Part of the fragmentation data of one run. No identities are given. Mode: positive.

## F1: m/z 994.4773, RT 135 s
126.056:10
169.131:7
195.111:9
213.127:8
230.091:8
230.112:8
239.100:7
266.195:8
267.186:6
274.139:27
294.183:26
313.151:8
319.970:6
331.131:10
371.195:100
372.199:25
372.433:7
400.182:6
409.208:8
428.180:10
451.459:6
467.358:7
525.227:14
567.696:7
616.509:6
624.297:18
630.274:12
664.367:34
665.378:18
666.367:11
767.870:8
786.786:7
820.363:7
842.702:8
900.200:7
994.487:95

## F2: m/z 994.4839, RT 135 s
180.136:6
204.088:10
212.135:12
229.158:6
260.081:8
261.098:6
274.144:12
286.139:6
294.178:37
360.129:8
371.195:99
372.197:26
373.200:11
409.182:7
453.845:6
479.171:8
516.715:10
525.227:9
561.355:7
574.985:10
585.306:8
607.342:11
624.304:25
649.431:6
664.360:37
665.343:7
675.148:6
685.253:7
751.450:7
765.610:6
766.783:7
770.194:6
792.846:6
832.500:6
870.272:7
994.481:100

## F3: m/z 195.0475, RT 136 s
84.962:14
107.048:16
120.035:18
120.081:89
121.027:100
121.083:17
133.079:23
134.036:23
135.042:40
137.048:15
138.039:28
160.097:20
162.048:16
166.078:15
172.006:27
174.978:27
177.120:22
184.046:39
190.019:25

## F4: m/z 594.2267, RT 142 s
126.055:10
130.063:12
175.098:11
192.932:11
204.077:13
261.997:10
270.076:10
329.099:13
332.095:9
351.136:12
370.146:18
382.081:9
388.147:11
390.019:12
390.888:14
396.658:10
397.154:10
402.147:11
419.058:14
426.675:16
447.530:10
448.152:10
448.680:11
454.157:10
454.739:11
456.689:11
457.179:10
458.940:10
461.184:14
486.332:11
492.181:12
520.819:10
521.198:53
521.684:11
561.775:13
594.224:100

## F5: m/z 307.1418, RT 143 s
96.058:4
109.061:5
120.083:4
127.086:5
139.004:4
139.057:7
167.063:5
171.036:6
191.973:5
204.084:4
213.096:4
216.096:4
217.113:6
219.038:5
224.896:4
229.076:6
232.955:6
243.056:7
243.086:9
244.079:5
244.771:5
245.060:4
247.112:5
256.063:7
259.117:14
260.122:9
266.097:5
271.235:9
272.736:4
273.029:6
275.116:5
276.118:11
290.138:17
291.140:9
298.171:5
307.139:100

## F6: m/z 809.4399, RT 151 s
138.053:11
168.085:10
181.096:11
199.109:22
213.130:11
215.137:23
216.140:10
252.136:15
255.160:7
278.154:11
364.783:10
366.135:12
367.198:26
368.196:10
369.450:10
374.952:7
383.223:8
437.070:8
437.202:7
437.744:9
438.169:8
463.947:7
474.243:11
484.706:7
493.206:7
517.721:7
581.341:20
585.971:8
595.310:13
616.202:7
620.553:11
680.771:8
695.969:11
711.513:7
741.594:9
809.443:100

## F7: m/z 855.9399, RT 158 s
98.060:7
195.114:13
199.107:9
233.057:7
238.163:7
252.133:10
257.092:8
274.143:7
314.175:15
365.216:11
367.237:7
371.152:8
371.192:100
372.205:11
372.435:9
410.160:7
468.215:9
500.112:8
530.698:8
573.994:7
585.624:9
615.404:8
616.658:13
650.180:9
664.333:10
664.387:7
683.290:14
683.901:8
684.308:7
709.869:7
719.457:9
721.557:8
735.338:8
745.916:8
782.368:7
827.336:9

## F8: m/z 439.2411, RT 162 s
81.034:3
112.109:5
119.050:11
127.040:4
140.046:3
147.046:100
148.046:9
152.989:4
165.071:3
167.000:4
178.126:5
193.020:6
203.120:6
204.102:58
207.116:4
219.901:4
221.115:4
258.107:4
266.112:4
274.195:8
275.174:15
278.197:4
283.031:5
292.205:25
293.205:20
294.217:4
299.071:4
323.105:4
323.229:4
333.263:4
346.146:5
391.981:4
397.483:4
405.968:5
421.221:5
439.241:36

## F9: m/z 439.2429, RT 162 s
119.051:7
146.169:3
147.044:100
148.048:11
184.151:3
204.104:59
205.103:4
218.119:5
221.128:11
268.035:3
274.192:4
275.172:17
276.182:9
292.201:60
293.208:12
318.308:3
358.360:3
367.160:3
379.220:4
421.217:5
439.243:44

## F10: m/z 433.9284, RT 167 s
86.096:16
91.055:7
119.052:6
147.044:100
154.155:7
156.993:10
158.996:8
162.056:7
167.110:7
169.137:6
202.111:9
204.101:54
209.127:6
218.114:9
221.133:18
223.051:8
224.918:7
225.042:6
262.142:6
263.013:10
270.137:8
271.047:8
275.177:31
279.049:7
292.203:49
321.124:6
333.904:7
338.149:7
341.894:6
363.734:9
368.998:8
386.911:8
396.230:17
426.019:7
426.871:8
431.244:8

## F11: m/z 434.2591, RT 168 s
75.043:8
86.100:23
119.048:8
147.045:100
147.102:9
148.035:7
152.993:7
156.076:20
183.151:8
185.111:8
202.255:8
203.117:10
204.103:77
214.980:8
221.095:7
221.126:8
250.195:7
255.069:8
275.162:10
290.147:7
292.108:8
292.148:9
292.207:41
293.058:7
295.185:7
331.226:8
332.219:9
349.213:8
355.049:8
357.117:7
363.877:7
370.216:7
396.217:21
399.951:11
403.242:9
421.212:21

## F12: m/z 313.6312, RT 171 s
105.035:28
112.069:10
132.982:6
136.096:7
142.024:10
149.060:100
162.993:9
165.002:9
172.950:7
191.140:5
194.012:6
198.959:6
202.896:8
205.071:9
206.967:6
210.033:8
225.106:8
235.016:6
250.183:8
251.013:15
252.064:11
255.065:8
257.091:17
261.071:9
266.906:8
275.922:6
281.974:8
282.836:8
288.917:6
296.158:8

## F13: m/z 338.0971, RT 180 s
84.958:64
86.096:83
109.106:92
116.989:50
140.959:58
186.949:75
187.972:92
189.042:53
190.858:53
201.023:64
228.062:69
229.116:50
230.119:53
234.032:64
260.025:56
275.022:69
275.123:47
276.130:58
283.077:92
287.125:56
289.091:56
292.965:44
297.054:81
298.959:69
309.037:64
317.151:67
323.099:50
331.230:100
336.183:81

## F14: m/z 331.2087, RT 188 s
128.995:7
133.105:5
135.011:8
149.058:22
150.064:7
171.993:5
178.172:5
180.987:4
188.072:4
192.140:7
197.015:6
211.033:5
240.932:5
241.040:6
245.982:7
248.902:4
250.941:6
268.197:4
269.256:7
271.046:8
273.010:6
274.135:12
279.101:5
285.099:5
291.072:8
303.145:5
304.951:7
307.010:4
310.081:6
319.067:5
329.201:11
331.213:100

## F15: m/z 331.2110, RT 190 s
84.077:6
124.941:6
131.002:8
131.029:6
137.006:7
148.073:8
149.060:40
157.025:10
163.080:9
164.984:6
172.051:8
184.969:6
186.112:7
210.971:8
211.012:7
211.067:7
212.934:6
215.119:8
217.078:9
258.899:7
277.998:13
279.148:5
280.118:9
287.135:6
289.113:8
295.920:8
306.939:6
313.118:6
329.147:8
329.198:14
331.212:100

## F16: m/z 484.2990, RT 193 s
98.061:11
109.101:14
122.030:9
129.104:8
139.037:7
139.107:7
147.063:8
156.082:12
174.033:9
204.076:8
211.146:12
233.101:12
288.897:10
291.109:7
298.690:15
307.000:9
310.910:11
323.393:10
342.078:8
358.960:7
365.109:7
370.961:7
404.170:8
405.256:10
405.915:8
411.837:9
418.993:12
427.169:8
429.880:7
434.916:12
438.297:10
457.780:8
466.312:7
478.148:7
482.185:9
484.303:100

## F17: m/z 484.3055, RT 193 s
79.019:6
139.108:7
144.026:7
156.083:5
158.079:5
162.104:5
191.952:5
197.017:7
207.066:9
213.090:5
236.987:6
255.016:6
284.887:8
325.898:8
330.090:7
332.655:7
337.101:6
341.051:7
401.916:8
403.086:10
409.078:6
414.899:6
415.991:7
418.676:7
433.243:8
438.301:12
438.977:8
439.258:6
439.297:6
442.947:8
457.133:7
457.758:7
458.278:12
458.404:8
466.260:6
484.301:100

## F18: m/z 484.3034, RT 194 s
127.006:4
145.821:4
178.015:5
288.860:4
292.170:4
302.040:5
321.082:6
339.089:5
370.887:5
376.980:7
383.127:7
383.912:5
388.166:5
388.898:7
389.091:5
392.078:5
396.706:5
407.955:6
415.350:8
420.295:5
421.098:6
427.003:4
427.129:5
427.481:4
428.243:5
435.219:7
438.295:11
442.302:4
445.832:5
446.018:5
454.992:4
457.526:5
461.833:4
464.030:5
467.289:4
484.301:100

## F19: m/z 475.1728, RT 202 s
111.066:6
136.073:7
147.106:6
151.967:7
181.139:7
188.910:6
195.104:6
197.019:7
211.125:9
212.145:11
213.112:6
225.108:7
227.102:6
246.914:7
267.034:8
268.178:8
271.093:9
271.150:15
292.019:10
299.139:100
300.133:19
301.151:9
317.023:8
326.926:9
332.024:6
333.105:7
337.104:6
354.149:6
370.025:7
373.215:9
373.348:7
379.011:6
394.932:6
428.506:7
441.962:8
475.176:32

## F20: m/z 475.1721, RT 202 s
85.028:6
108.052:6
113.024:7
116.983:4
140.072:5
147.119:7
169.101:5
195.114:4
242.089:6
253.131:5
256.125:7
269.125:7
271.149:5
281.189:4
297.807:5
298.729:4
299.140:100
300.149:13
313.098:6
325.061:9
331.092:4
332.985:7
338.026:6
348.009:6
361.138:4
397.975:5
423.022:6
424.278:6
441.167:7
448.485:4
449.087:5
450.385:7
453.023:4
459.205:6
459.287:4
475.166:27

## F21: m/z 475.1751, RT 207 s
135.095:11
149.130:8
151.043:12
185.123:8
193.998:8
197.109:8
198.116:13
211.084:14
211.128:18
213.104:11
225.102:8
237.028:16
241.134:11
253.004:9
257.112:15
269.027:9
287.143:8
299.138:100
300.148:30
301.150:13
311.191:8
313.134:10
317.395:10
324.037:10
332.132:9
333.992:7
337.068:10
369.097:8
406.206:8
407.150:10
446.755:8
451.130:14
459.158:10
465.190:9
473.535:14
475.172:44

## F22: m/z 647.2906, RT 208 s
85.024:15
97.101:14
119.080:15
127.028:11
145.051:51
152.986:11
170.996:16
173.136:11
183.120:16
201.005:31
219.016:33
237.027:19
241.193:10
256.052:11
279.048:21
292.277:14
295.239:14
337.105:13
347.097:13
381.072:24
405.356:12
423.083:100
423.362:14
424.361:12
441.088:32
490.232:15
497.080:89
498.078:17
499.081:13
539.095:14
549.284:12
555.540:14
557.106:64
559.100:11
644.003:40
647.297:90

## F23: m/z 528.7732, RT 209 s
97.032:3
114.091:4
123.049:3
125.095:2
133.053:2
143.086:2
145.046:3
147.120:3
149.132:3
161.133:3
232.134:2
235.083:2
240.150:4
255.213:3
297.104:2
308.916:3
351.128:2
361.093:2
391.196:3
416.361:5
423.083:4
438.742:3
457.137:3
457.213:5
462.445:3
462.759:2
470.740:2
479.130:5
485.571:3
486.653:2
514.305:2
519.786:9
520.270:3
521.151:3
521.811:3
528.775:100

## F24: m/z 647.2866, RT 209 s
119.088:33
127.039:24
159.029:20
186.090:29
203.181:25
213.170:23
216.991:22
219.022:30
227.175:21
237.119:20
245.190:25
261.040:34
279.042:84
324.239:20
337.109:46
381.072:46
406.354:23
423.078:100
424.366:35
441.097:27
455.707:22
461.124:22
481.349:25
497.083:65
498.061:27
498.089:34
511.086:21
514.171:21
557.110:29
565.754:30
573.165:21
595.345:22
599.258:25
634.899:20
644.005:30
647.289:58

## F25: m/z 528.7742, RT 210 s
85.029:5
108.089:2
131.086:2
133.053:3
145.056:2
149.132:2
161.131:4
163.060:2
224.136:2
270.931:3
295.114:2
313.194:2
341.302:2
342.166:2
387.162:1
401.454:2
416.799:1
437.975:2
440.096:2
447.146:1
457.208:6
457.702:2
461.234:2
482.408:2
497.100:2
519.484:2
519.768:2
520.282:2
528.774:100

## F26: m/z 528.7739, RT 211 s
86.095:3
97.029:5
99.043:4
116.072:3
117.995:3
136.014:4
145.044:3
161.133:4
162.138:5
170.993:3
187.025:3
206.048:4
222.976:4
231.031:3
264.976:3
275.152:3
294.205:3
295.088:4
301.867:3
306.965:3
319.902:4
329.084:5
341.296:3
389.081:3
408.732:4
434.773:3
450.142:5
456.179:3
457.175:3
457.211:6
464.106:4
466.292:3
483.287:4
498.356:3
519.750:4
528.774:100

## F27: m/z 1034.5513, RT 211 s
124.104:4
125.119:5
133.050:8
138.070:4
149.130:4
169.068:5
174.048:6
187.150:6
191.180:4
219.020:5
255.216:5
321.181:4
472.919:5
494.874:5
510.724:4
561.690:6
563.726:4
633.140:4
753.157:6
773.194:5
779.910:4
791.769:6
813.230:5
851.091:6
856.376:4
866.830:4
887.118:5
890.234:5
901.701:5
921.170:5
923.636:7
963.304:5
985.698:4
1016.552:10
1017.528:5
1034.545:100

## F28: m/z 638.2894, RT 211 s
85.029:12
109.103:10
115.088:13
119.086:10
120.080:10
127.040:11
145.052:10
198.135:11
207.178:13
307.080:11
352.741:12
372.921:13
393.234:10
423.362:19
440.083:10
464.223:14
473.065:12
481.090:24
494.676:13
508.133:12
521.114:11
531.408:11
541.114:18
542.109:14
553.575:10
559.086:13
559.109:20
565.259:13
568.201:11
575.093:11
606.015:10
610.104:9
636.404:14
638.292:100

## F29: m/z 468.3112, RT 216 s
92.921:9
98.989:7
111.074:8
121.054:10
132.106:7
136.001:9
156.077:15
157.078:7
157.133:10
162.004:11
191.144:7
196.143:7
210.886:8
221.047:7
285.961:9
287.020:10
294.815:8
309.090:9
324.151:7
336.838:11
342.072:9
349.972:11
351.935:7
402.199:13
413.190:10
422.305:19
423.299:8
424.305:7
431.088:9
433.255:7
444.687:7
458.964:10
465.097:8
466.303:21
466.346:8
468.306:100

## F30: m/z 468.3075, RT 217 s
110.072:9
144.086:5
150.100:10
150.903:5
156.085:11
172.077:8
180.108:4
182.995:7
198.093:7
221.272:5
227.141:5
233.856:9
251.185:8
253.057:5
293.230:7
327.911:5
328.231:4
356.994:4
360.929:6
367.268:5
374.055:5
394.434:6
405.019:6
406.446:7
409.900:7
412.289:9
422.308:14
425.188:6
428.224:7
441.026:5
445.676:8
449.095:5
450.300:6
466.227:8
466.288:16
468.306:100

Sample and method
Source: Homo sapiens
MS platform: impact
Study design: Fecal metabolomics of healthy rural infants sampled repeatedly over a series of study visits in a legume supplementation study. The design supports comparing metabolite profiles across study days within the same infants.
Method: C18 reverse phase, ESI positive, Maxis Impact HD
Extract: ethanol-water (9:1)
Time: day 12
Clinical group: healthy
Material: feces
Title: Malawi Legume Study
Keywords: Stool, metabolomics
